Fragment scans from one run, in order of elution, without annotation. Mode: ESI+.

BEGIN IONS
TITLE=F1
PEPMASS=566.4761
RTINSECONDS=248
566.476 999
369.352 623
88.113 253
479.373 76
548.377 32
END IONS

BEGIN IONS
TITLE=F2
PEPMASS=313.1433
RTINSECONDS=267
149.022 999
91.055 821
205.084 260
239.068 65
170.129 44
296.188 43
253.213 40
END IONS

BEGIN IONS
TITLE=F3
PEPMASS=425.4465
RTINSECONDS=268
88.113 999
425.451 187
88.077 114
END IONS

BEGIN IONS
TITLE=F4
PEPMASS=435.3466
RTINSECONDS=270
418.160 999
435.347 305
END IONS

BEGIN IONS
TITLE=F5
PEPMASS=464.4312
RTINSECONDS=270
447.402 999
429.252 936
74.099 231
464.435 231
313.309 109
249.061 72
181.003 59
255.268 58
447.255 46
END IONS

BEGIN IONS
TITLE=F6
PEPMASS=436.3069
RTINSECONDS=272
436.309 999
419.164 645
376.289 622
419.314 101
374.272 74
149.024 73
391.279 36
363.100 28
END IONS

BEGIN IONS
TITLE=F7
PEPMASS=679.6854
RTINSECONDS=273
679.687 999
340.348 736
341.354 479
339.348 363
342.359 240
338.346 174
341.086 131
342.342 87
322.322 85
59.069 75
END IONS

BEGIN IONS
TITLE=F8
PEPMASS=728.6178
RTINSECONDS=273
391.285 999
149.024 340
167.033 134
279.160 127
261.151 82
728.617 52
END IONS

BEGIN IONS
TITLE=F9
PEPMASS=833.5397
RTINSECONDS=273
833.541 999
417.160 211
592.268 192
648.330 118
704.386 117
496.309 47
496.287 46
495.303 35
773.650 31
770.512 28
END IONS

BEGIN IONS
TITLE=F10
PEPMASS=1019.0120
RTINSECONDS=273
344.350 999
681.682 667
1019.024 161
END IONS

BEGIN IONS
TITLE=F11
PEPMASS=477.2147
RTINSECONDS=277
417.159 999
335.176 567
361.096 321
279.115 278
223.051 166
271.204 152
305.033 133
215.144 84
477.218 79
213.165 49
END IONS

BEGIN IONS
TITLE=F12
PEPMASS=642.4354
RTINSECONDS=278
625.321 999
625.409 116
569.260 105
512.194 94
513.196 93
642.434 90
505.351 85
385.297 54
END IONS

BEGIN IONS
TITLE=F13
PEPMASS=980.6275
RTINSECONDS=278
643.291 999
980.627 347
950.935 104
950.428 88
621.314 41
END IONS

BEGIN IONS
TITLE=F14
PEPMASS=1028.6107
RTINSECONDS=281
621.310 999
638.337 356
1028.613 126
565.246 76
509.184 52
END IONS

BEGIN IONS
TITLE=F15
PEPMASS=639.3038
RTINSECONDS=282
622.309 999
566.248 342
510.186 251
509.183 162
454.125 99
336.180 93
565.246 92
335.176 75
453.122 73
279.114 64
END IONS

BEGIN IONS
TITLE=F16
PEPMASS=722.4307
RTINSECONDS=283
722.424 999
621.309 823
102.129 240
509.184 72
565.249 52
END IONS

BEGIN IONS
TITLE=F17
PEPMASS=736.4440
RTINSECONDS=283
736.442 999
116.144 585
547.471 129
621.304 45
623.329 38
116.108 24
END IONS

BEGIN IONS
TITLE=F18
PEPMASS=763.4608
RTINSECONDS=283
143.154 999
763.451 350
703.303 190
143.117 101
722.249 44
643.294 43
616.172 41
END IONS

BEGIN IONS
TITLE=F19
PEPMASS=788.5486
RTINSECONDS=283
337.274 999
339.290 286
335.256 279
771.513 237
643.288 139
621.312 117
638.332 89
753.505 77
184.073 68
599.493 57
END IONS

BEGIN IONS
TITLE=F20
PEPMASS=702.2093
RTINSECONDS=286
702.213 999
355.069 501
371.101 486
429.088 356
445.120 349
644.295 309
643.291 269
341.017 233
281.052 152
667.177 112
END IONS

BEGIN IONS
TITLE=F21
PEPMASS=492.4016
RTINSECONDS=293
492.401 999
102.129 800
475.299 442
363.174 351
419.236 243
307.110 166
74.099 140
251.048 91
100.113 37
END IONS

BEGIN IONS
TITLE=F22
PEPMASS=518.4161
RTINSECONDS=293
518.421 999
100.113 348
88.115 54
501.290 38
501.426 38
83.088 31
419.309 20
501.325 17
435.251 16
END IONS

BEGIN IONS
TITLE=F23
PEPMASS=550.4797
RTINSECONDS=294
550.483 999
88.114 357
132.140 155
533.449 133
515.432 98
490.248 93
533.427 89
165.093 76
515.469 63
490.266 56
END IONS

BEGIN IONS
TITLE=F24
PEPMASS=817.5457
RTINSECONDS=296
817.544 999
219.174 275
688.395 180
632.332 119
800.519 110
179.107 88
576.268 77
744.456 58
470.228 55
163.112 43
END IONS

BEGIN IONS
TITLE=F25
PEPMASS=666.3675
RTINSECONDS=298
666.368 999
621.304 585
621.325 227
565.248 61
453.120 48
433.152 47
279.122 43
509.182 29
500.074 29
649.502 25
END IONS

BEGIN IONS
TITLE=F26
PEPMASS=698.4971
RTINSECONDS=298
698.495 999
657.307 138
639.411 102
663.589 35
638.163 34
59.062 19
74.103 15
74.096 9
END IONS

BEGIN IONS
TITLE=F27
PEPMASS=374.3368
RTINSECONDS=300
374.335 999
88.115 188
339.284 114
339.179 85
285.286 78
212.139 45
357.300 44
59.068 12
END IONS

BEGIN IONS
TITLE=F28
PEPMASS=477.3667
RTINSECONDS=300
417.161 999
335.179 737
59.063 440
223.049 288
361.097 244
445.362 241
403.360 230
279.107 227
215.139 210
271.204 141
END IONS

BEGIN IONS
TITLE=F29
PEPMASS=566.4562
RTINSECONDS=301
566.455 999
549.313 652
399.290 364
531.471 92
133.063 79
493.238 73
437.195 64
104.110 46
493.259 37
549.361 30
END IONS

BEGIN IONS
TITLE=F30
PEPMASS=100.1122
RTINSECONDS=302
55.057 999
83.088 865
100.114 811
53.042 84
END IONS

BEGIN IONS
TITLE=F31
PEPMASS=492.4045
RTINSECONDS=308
102.129 999
492.399 967
475.300 333
363.171 320
307.107 266
419.239 217
251.045 111
59.064 95
149.025 94
419.361 84
END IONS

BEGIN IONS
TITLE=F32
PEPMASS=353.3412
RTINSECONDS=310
127.090 999
336.276 975
88.114 707
69.075 442
252.136 422
166.095 342
280.098 297
270.098 291
67.057 290
115.057 285
END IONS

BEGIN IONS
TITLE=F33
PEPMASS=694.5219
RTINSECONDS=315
579.533 999
694.523 752
621.343 65
219.174 48
74.098 46
664.980 43
474.456 40
END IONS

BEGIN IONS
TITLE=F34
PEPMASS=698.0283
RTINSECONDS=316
639.454 999
515.461 621
638.451 597
514.459 482
638.156 201
698.027 65
681.398 53
594.166 51
END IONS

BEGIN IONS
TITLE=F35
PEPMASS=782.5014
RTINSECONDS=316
782.506 999
697.524 578
638.450 182
184.074 101
514.463 48
720.510 43
617.415 41
723.487 30
564.345 28
599.504 24
END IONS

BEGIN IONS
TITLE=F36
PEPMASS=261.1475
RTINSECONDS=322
98.977 999
140.001 360
160.003 301
99.981 261
201.061 206
244.151 165
159.002 150
178.008 141
160.036 129
220.060 118
END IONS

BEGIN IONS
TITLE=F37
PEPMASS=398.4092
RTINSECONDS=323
398.413 999
59.064 994
381.366 681
325.317 151
381.270 70
381.338 70
88.116 68
345.273 67
299.179 62
279.273 60
END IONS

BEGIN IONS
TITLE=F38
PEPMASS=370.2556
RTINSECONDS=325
370.256 999
361.251 325
353.342 296
162.948 281
88.114 138
262.258 134
335.269 117
335.218 93
335.302 70
100.117 64
END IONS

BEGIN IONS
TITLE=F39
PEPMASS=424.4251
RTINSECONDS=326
239.148 999
424.424 488
59.064 488
407.338 434
89.061 233
133.088 190
407.278 113
325.291 108
88.113 95
389.369 74
END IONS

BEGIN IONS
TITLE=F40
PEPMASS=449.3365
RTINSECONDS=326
59.063 999
431.380 796
150.024 80
350.330 70
165.088 60
149.026 45
END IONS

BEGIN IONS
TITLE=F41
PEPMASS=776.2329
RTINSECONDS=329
776.225 999
371.099 320
355.068 289
445.119 194
429.086 149
281.050 133
741.193 131
503.106 115
341.017 109
297.080 47
END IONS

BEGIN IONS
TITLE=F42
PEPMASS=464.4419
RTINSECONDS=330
429.373 999
447.348 263
74.099 195
165.091 122
464.440 111
149.025 60
289.186 59
264.266 59
END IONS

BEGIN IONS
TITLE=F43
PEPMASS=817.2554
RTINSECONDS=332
817.253 999
800.527 992
744.444 515
219.177 472
688.406 283
179.103 261
59.063 233
782.534 201
698.456 143
632.335 136
END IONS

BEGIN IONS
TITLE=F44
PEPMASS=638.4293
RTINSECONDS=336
638.432 999
621.309 309
88.113 215
565.252 52
509.186 44
453.115 17
279.113 12
END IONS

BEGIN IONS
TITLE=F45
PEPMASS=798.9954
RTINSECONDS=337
391.284 999
184.073 466
613.508 400
149.017 99
END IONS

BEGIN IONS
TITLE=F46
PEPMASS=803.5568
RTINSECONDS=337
803.555 999
219.175 945
220.178 800
786.531 341
221.181 237
730.467 51
END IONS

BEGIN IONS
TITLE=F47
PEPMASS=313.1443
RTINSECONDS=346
149.023 999
91.056 735
313.144 520
205.088 271
295.205 48
END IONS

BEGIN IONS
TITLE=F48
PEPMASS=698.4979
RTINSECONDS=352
681.469 999
698.500 847
547.400 762
413.324 450
529.383 309
638.155 226
119.087 219
267.268 164
681.512 81
639.461 64
END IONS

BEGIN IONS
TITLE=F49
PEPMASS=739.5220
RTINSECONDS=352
556.506 999
680.499 570
598.488 310
146.982 56
725.544 45
624.500 44
666.473 41
END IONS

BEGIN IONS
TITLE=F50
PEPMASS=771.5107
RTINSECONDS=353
771.516 999
195.004 124
599.508 46
577.525 37
617.182 31
184.070 27
712.505 11
616.188 10
617.207 5
END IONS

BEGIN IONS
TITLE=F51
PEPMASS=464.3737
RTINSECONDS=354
464.367 999
429.371 864
74.098 581
447.382 477
447.361 265
343.020 232
446.401 159
431.076 156
417.324 154
381.225 147
END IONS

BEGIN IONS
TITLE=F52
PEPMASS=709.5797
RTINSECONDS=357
709.582 999
650.511 187
526.516 120
280.264 8
END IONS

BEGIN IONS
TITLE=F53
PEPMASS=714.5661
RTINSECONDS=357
703.575 999
666.483 403
184.073 351
542.494 213
714.558 208
704.581 160
573.486 126
667.489 56
END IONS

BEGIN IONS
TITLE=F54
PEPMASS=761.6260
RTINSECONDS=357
703.573 999
184.074 256
END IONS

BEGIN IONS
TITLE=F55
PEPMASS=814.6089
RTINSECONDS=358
629.541 999
756.552 794
184.073 144
627.526 113
628.536 99
631.476 44
END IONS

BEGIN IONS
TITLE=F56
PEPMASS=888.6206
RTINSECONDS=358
830.566 999
703.548 323
830.534 242
184.075 229
870.621 163
723.053 149
546.527 148
722.556 85
870.647 82
722.540 64
END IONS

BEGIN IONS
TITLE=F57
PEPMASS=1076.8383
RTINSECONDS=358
725.557 999
1076.837 703
666.481 163
726.560 140
542.486 50
END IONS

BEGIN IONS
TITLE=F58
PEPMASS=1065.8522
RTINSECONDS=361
703.574 999
1065.844 765
725.556 660
184.073 156
704.578 134
666.483 125
726.559 86
542.493 41
END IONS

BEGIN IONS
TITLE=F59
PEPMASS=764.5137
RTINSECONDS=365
764.523 999
706.534 958
623.503 607
184.073 186
725.558 80
579.532 62
END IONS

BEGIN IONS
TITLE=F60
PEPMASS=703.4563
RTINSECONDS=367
184.073 999
703.451 329
685.562 42
END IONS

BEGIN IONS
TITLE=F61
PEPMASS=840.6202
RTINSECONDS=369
782.569 999
184.073 122
655.562 90
END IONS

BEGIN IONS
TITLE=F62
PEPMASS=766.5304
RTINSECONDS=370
766.541 999
581.541 330
708.546 209
728.519 113
580.535 55
707.462 53
579.536 49
583.468 44
184.074 38
625.510 37
END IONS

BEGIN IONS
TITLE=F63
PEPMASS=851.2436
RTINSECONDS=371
851.245 999
355.068 217
371.102 203
356.070 187
372.105 127
816.209 104
445.119 91
446.122 74
504.109 73
764.459 68
END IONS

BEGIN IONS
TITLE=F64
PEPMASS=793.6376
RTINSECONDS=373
706.538 999
184.073 184
735.561 101
793.638 48
604.541 47
END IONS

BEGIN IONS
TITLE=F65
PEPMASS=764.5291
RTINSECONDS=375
623.502 999
764.523 545
579.535 513
END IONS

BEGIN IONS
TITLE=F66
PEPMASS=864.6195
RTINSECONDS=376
806.569 999
864.622 167
184.074 100
END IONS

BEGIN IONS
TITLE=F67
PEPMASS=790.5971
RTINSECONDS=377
605.549 999
732.552 950
184.073 213
649.518 97
END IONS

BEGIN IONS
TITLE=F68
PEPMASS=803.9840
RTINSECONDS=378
783.567 999
745.477 829
621.486 797
782.567 577
184.074 438
784.574 398
185.076 76
717.589 59
599.497 52
146.981 47
END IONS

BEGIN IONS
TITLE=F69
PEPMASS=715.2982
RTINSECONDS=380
184.074 999
616.157 645
600.495 283
698.511 229
185.076 157
574.468 69
END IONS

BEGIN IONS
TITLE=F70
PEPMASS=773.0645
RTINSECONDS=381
739.572 999
740.573 609
773.062 551
717.584 515
184.073 434
680.499 361
681.504 202
621.480 169
763.486 143
645.486 139
END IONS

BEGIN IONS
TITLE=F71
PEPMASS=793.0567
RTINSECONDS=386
759.571 999
184.073 691
758.568 655
760.574 448
780.552 240
607.556 165
781.556 155
782.568 142
793.053 95
185.075 84
END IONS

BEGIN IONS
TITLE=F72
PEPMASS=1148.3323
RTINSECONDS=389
780.549 999
758.569 721
1148.336 343
721.476 90
184.075 58
759.575 54
781.559 49
END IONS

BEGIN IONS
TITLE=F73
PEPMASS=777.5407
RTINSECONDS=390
777.541 999
502.328 109
478.327 88
575.501 43
649.423 39
758.564 33
637.415 21
737.436 15
184.072 14
664.259 10
END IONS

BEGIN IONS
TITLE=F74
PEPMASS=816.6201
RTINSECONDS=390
758.567 999
816.615 216
184.073 127
631.564 48
END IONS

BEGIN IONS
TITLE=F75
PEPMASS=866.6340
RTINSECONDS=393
808.579 999
866.623 352
184.073 103
681.580 66
END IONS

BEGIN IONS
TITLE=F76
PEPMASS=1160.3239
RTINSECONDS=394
1160.326 999
780.549 644
781.547 398
782.557 183
758.565 160
804.557 64
184.071 55
785.595 52
804.526 52
806.567 49
END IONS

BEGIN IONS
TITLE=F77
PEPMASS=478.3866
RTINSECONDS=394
88.114 999
478.389 715
461.348 73
88.079 71
431.373 59
END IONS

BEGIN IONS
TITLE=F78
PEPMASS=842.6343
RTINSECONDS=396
784.583 999
842.635 220
184.074 109
END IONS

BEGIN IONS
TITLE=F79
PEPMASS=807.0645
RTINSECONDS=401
623.501 999
747.494 897
184.073 884
748.497 614
624.506 419
807.064 344
601.518 220
784.580 129
146.982 121
785.594 105
END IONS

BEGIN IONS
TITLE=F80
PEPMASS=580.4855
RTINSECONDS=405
580.494 999
563.467 758
517.458 286
293.175 242
275.165 234
229.159 102
247.169 96
339.288 90
545.457 73
257.153 54
END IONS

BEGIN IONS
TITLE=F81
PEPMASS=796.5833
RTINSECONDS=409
796.590 999
607.565 245
184.073 153
779.574 18
185.077 12
END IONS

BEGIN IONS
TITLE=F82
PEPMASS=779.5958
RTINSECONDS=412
720.526 999
596.536 607
607.565 547
504.343 534
478.328 441
760.584 285
184.074 213
734.562 190
577.518 133
651.428 116
END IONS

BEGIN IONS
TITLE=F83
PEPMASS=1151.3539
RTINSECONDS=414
782.566 999
760.584 899
1151.358 430
783.571 100
761.592 94
184.073 83
723.491 75
599.502 46
END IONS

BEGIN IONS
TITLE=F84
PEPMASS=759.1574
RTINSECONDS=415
184.073 999
756.548 150
757.553 137
185.076 127
735.569 117
734.572 109
END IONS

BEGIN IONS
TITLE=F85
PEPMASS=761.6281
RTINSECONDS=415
184.073 999
185.075 458
759.153 115
125.000 84
END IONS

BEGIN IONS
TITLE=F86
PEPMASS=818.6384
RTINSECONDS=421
760.583 999
810.598 949
184.073 296
633.579 96
END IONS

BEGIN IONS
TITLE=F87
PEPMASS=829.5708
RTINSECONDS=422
829.580 999
184.073 851
811.670 94
506.361 83
526.329 77
771.607 75
687.433 42
END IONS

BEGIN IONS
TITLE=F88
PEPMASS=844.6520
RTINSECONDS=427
786.601 999
844.649 227
184.073 114
END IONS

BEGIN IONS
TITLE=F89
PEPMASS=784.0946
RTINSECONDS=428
184.073 999
782.559 52
781.577 50
185.075 46
END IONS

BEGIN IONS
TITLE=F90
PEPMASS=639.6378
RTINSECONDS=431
639.639 999
88.113 394
534.522 380
264.268 118
622.312 117
552.531 101
282.276 39
504.509 34
566.254 32
510.189 28
END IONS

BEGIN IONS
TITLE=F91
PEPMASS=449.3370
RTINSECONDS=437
449.341 999
59.063 583
366.254 32
END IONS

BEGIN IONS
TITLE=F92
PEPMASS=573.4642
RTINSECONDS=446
573.465 999
59.064 236
END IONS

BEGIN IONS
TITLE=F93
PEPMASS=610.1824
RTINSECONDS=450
610.186 999
355.069 460
575.502 147
221.083 96
313.274 78
339.291 76
266.999 70
281.053 69
311.258 53
337.273 48
END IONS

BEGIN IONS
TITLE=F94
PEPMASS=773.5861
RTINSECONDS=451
762.600 999
184.073 824
632.567 465
725.508 130
185.076 101
601.522 66
631.562 40
END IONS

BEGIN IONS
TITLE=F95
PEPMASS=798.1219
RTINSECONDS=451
784.583 999
762.600 836
184.073 747
785.592 358
788.616 349
785.645 147
789.616 140
751.534 117
725.487 108
185.077 97
END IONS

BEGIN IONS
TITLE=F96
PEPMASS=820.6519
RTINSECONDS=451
762.600 999
184.073 134
END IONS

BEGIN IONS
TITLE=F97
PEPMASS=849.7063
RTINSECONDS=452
762.603 999
791.623 116
184.073 112
790.546 45
END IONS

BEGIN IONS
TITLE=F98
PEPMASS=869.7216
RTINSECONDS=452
811.670 999
184.073 195
811.598 149
869.718 124
784.582 56
786.599 47
810.602 44
END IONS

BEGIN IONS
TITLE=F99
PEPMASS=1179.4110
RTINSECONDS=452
1179.396 999
784.583 335
785.584 202
810.602 157
786.599 128
811.600 127
807.639 122
788.608 93
785.657 90
762.603 87
END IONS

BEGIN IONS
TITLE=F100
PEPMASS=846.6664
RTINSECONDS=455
788.615 999
846.658 352
184.073 111
END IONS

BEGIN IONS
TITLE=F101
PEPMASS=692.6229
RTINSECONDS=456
692.618 999
100.112 262
577.509 113
674.648 40
319.195 29
675.624 24
414.281 16
551.323 15
342.955 14
663.451 13
END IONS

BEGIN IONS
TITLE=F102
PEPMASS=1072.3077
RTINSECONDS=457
1072.307 999
355.072 140
371.102 135
1037.271 110
429.090 103
445.121 97
503.107 47
281.049 35
341.020 31
577.124 15
END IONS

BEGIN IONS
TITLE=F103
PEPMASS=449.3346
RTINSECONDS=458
449.335 999
59.063 558
419.314 79
368.341 62
350.342 47
END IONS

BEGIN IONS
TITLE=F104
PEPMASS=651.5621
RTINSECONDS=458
651.569 999
59.063 219
534.523 182
264.264 39
261.114 19
100.114 16
634.603 15
END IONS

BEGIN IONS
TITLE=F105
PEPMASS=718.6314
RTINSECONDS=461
718.626 999
184.073 166
100.113 161
603.534 34
658.473 23
577.519 13
185.076 12
83.088 8
319.191 7
END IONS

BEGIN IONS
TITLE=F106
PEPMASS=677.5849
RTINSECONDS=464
677.581 999
59.063 186
579.534 119
617.180 101
616.172 17
660.570 10
660.526 8
END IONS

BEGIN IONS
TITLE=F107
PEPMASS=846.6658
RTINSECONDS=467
788.613 999
184.073 128
787.556 69
684.644 64
661.611 54
END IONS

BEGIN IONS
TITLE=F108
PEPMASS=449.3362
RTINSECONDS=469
449.340 999
59.064 670
419.307 163
410.306 40
END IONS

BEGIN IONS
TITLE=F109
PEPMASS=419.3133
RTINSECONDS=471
419.312 999
149.021 470
293.174 162
275.162 140
410.303 139
71.089 136
262.250 85
336.231 77
85.103 68
162.947 67
END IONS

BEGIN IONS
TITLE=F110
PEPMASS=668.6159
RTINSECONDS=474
668.609 999
385.271 670
100.113 269
369.358 190
651.517 168
385.294 83
650.642 70
74.095 67
266.285 54
283.262 28
END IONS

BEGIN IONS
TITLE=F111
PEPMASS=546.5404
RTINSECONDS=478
546.546 999
151.095 316
333.300 77
89.059 33
347.331 32
133.088 25
529.516 20
END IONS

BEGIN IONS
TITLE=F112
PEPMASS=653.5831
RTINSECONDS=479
653.576 999
59.064 294
576.572 80
576.493 69
355.276 58
636.573 50
380.280 43
356.282 42
236.245 34
436.365 34
END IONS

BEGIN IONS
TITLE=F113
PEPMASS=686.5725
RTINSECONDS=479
686.567 999
341.306 697
431.085 427
343.018 229
669.544 196
385.270 194
651.537 191
429.093 172
341.019 168
355.070 129
END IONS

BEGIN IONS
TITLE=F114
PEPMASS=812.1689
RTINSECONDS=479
184.073 999
809.650 912
810.655 811
787.668 713
788.672 598
750.575 259
777.601 249
776.587 247
752.581 240
751.580 233
END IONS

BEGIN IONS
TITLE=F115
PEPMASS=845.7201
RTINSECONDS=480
787.667 999
845.721 174
184.073 156
787.597 57
END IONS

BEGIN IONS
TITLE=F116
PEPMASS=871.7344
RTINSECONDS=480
813.683 999
184.072 160
871.731 143
END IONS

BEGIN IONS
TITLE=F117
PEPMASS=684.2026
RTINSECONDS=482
684.201 999
429.089 248
341.017 165
355.070 109
221.084 40
207.031 26
400.981 25
281.051 25
266.998 20
147.065 15
END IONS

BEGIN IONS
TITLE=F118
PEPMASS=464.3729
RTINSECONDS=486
464.379 999
74.098 774
413.812 499
447.346 157
413.310 86
447.097 67
431.096 66
429.361 66
429.393 66
404.337 64
END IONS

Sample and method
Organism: Homo sapiens
Clinical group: Sudden Infant Death Syndrome
Method: positive mode
Material: postmortem serum
Title: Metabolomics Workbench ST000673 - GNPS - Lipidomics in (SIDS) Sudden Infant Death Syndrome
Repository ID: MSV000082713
